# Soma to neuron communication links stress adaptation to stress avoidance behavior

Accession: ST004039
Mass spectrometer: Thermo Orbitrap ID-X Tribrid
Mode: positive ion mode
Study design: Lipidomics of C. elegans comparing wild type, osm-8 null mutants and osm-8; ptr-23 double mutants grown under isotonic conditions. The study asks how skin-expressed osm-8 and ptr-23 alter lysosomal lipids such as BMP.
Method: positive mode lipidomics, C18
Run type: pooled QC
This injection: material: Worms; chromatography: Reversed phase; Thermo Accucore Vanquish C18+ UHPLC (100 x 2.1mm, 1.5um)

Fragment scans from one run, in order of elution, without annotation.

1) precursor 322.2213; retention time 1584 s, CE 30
{"peakList": [[78.477,0.412],[322.221,1.000]]}

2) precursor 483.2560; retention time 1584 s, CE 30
{"peakList": [[55.030,0.894],[57.047,0.803],[346.711,0.996],[475.701,1.000]]}

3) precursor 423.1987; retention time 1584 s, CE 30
{"peakList": [[54.948,0.957],[59.060,1.000],[120.107,0.887],[127.039,0.926],[226.845,0.817],[299.261,0.972]]}

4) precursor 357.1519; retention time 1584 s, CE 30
{"peakList": [[50.501,0.762],[51.745,0.784],[55.037,0.862],[59.060,1.000],[86.001,0.731],[103.585,0.798]]}

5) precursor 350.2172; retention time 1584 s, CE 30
{"peakList": [[104.992,1.000],[186.995,0.803],[268.998,0.067],[314.787,0.025]]}

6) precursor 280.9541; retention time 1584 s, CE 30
{"peakList": [[86.943,0.146],[104.992,1.000],[116.083,0.151],[166.011,0.139],[193.087,0.140]]}

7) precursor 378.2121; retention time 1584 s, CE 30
{"peakList": [[74.096,0.815],[88.112,0.691],[128.954,1.000],[151.069,0.504]]}

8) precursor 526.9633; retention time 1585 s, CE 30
{"peakList": [[89.059,0.367],[104.992,1.000],[181.010,0.244],[186.996,0.432],[188.216,0.229],[253.213,0.198],[278.046,0.223],[280.951,0.324]]}

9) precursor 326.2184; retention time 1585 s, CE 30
{"peakList": [[88.112,0.286],[99.096,0.244],[110.043,0.249],[145.182,0.241],[158.965,0.240],[326.219,1.000]]}

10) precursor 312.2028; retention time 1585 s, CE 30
{"peakList": [[62.982,1.000],[123.042,0.389],[279.163,0.456],[300.174,0.407],[312.202,0.855]]}

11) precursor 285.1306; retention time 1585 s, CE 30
{"peakList": [[104.992,0.250],[120.966,0.368],[120.987,1.000],[153.096,0.228],[164.921,0.340]]}

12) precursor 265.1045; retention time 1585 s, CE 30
{"peakList": [[54.291,0.357],[64.573,0.345],[65.349,0.408],[65.591,0.380],[88.451,0.388],[190.193,0.374],[265.103,1.000]]}

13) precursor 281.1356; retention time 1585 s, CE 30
{"peakList": [[95.085,0.052],[104.992,1.000],[134.018,0.050],[281.137,0.069]]}

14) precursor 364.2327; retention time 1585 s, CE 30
{"peakList": [[59.061,0.144],[77.021,0.113],[104.992,1.000],[321.973,0.132]]}

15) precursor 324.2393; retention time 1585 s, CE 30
{"peakList": [[95.945,0.403],[128.113,0.433],[284.918,0.356],[324.241,1.000]]}

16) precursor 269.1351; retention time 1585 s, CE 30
{"peakList": [[62.982,0.023],[104.992,1.000],[186.995,0.124]]}

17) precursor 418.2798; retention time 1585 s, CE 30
{"peakList": [[51.027,0.327],[59.060,0.634],[65.975,0.342],[88.112,1.000],[339.825,0.345],[384.448,0.302],[408.918,0.317]]}

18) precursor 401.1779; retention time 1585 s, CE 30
{"peakList": [[59.060,1.000],[88.111,0.507],[123.043,0.586],[241.143,0.374],[334.821,0.396]]}

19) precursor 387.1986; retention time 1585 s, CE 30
{"peakList": [[52.900,0.467],[54.922,0.340],[56.000,0.369],[59.061,1.000],[70.025,0.396],[88.112,0.697],[134.914,0.366],[387.197,0.521]]}

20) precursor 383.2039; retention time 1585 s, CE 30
{"peakList": [[77.294,0.629],[98.577,0.657],[121.062,1.000],[131.190,0.629],[314.986,0.596]]}

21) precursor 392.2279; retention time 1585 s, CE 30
{"peakList": [[55.968,0.101],[88.112,0.384],[149.023,1.000],[149.103,0.117],[150.027,0.345],[184.237,0.114],[263.944,0.130],[368.918,0.111]]}

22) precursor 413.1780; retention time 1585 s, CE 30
{"peakList": [[54.033,0.531],[58.068,0.405],[59.060,0.961],[88.112,0.560],[98.043,0.427],[164.922,0.450],[228.102,0.430],[301.144,1.000]]}

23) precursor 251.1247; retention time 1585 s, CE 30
{"peakList": [[116.050,0.701],[128.954,0.841],[166.187,0.788],[251.125,1.000]]}

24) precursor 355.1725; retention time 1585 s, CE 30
{"peakList": [[172.025,0.415],[191.029,1.000],[306.930,0.406],[355.172,0.477]]}

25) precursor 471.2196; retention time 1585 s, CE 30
{"peakList": [[52.996,0.150],[59.060,1.000],[62.919,0.156],[65.949,0.151],[87.979,0.150],[88.939,0.163],[95.871,0.152],[95.985,0.162],[97.936,0.155],[101.046,0.151],[144.014,0.154],[177.066,0.151],[178.839,0.181],[182.058,0.201],[185.165,0.175],[194.033,0.155],[236.185,0.156],[249.026,0.156],[253.049,0.155],[254.720,0.153],[289.233,0.150],[347.866,0.184],[349.910,0.154],[353.796,0.175],[410.424,0.154],[418.807,0.157],[422.333,0.166],[460.306,0.158]]}

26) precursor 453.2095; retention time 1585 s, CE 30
{"peakList": [[50.937,0.749],[59.060,1.000],[113.029,0.680],[202.258,0.753],[239.149,0.894],[356.085,0.719],[431.395,0.671]]}

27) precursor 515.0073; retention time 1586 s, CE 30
{"peakList": [[59.060,0.249],[64.919,0.157],[104.992,0.341],[186.995,1.000],[268.999,0.533],[408.247,0.156]]}

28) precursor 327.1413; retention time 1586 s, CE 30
{"peakList": [[55.801,0.833],[70.135,1.000],[71.538,0.862],[77.119,0.701],[80.607,0.799],[80.739,0.796],[103.862,0.821],[123.041,0.990],[139.537,0.764],[194.297,0.774],[232.494,0.860]]}

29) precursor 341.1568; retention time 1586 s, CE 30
{"peakList": [[65.561,0.528],[76.435,0.568],[77.194,0.615],[164.919,0.565],[187.147,0.596],[264.357,0.631],[272.466,0.566],[341.155,1.000]]}

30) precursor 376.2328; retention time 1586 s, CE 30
{"peakList": [[59.060,0.623],[88.112,1.000],[189.074,0.322],[367.766,0.335]]}
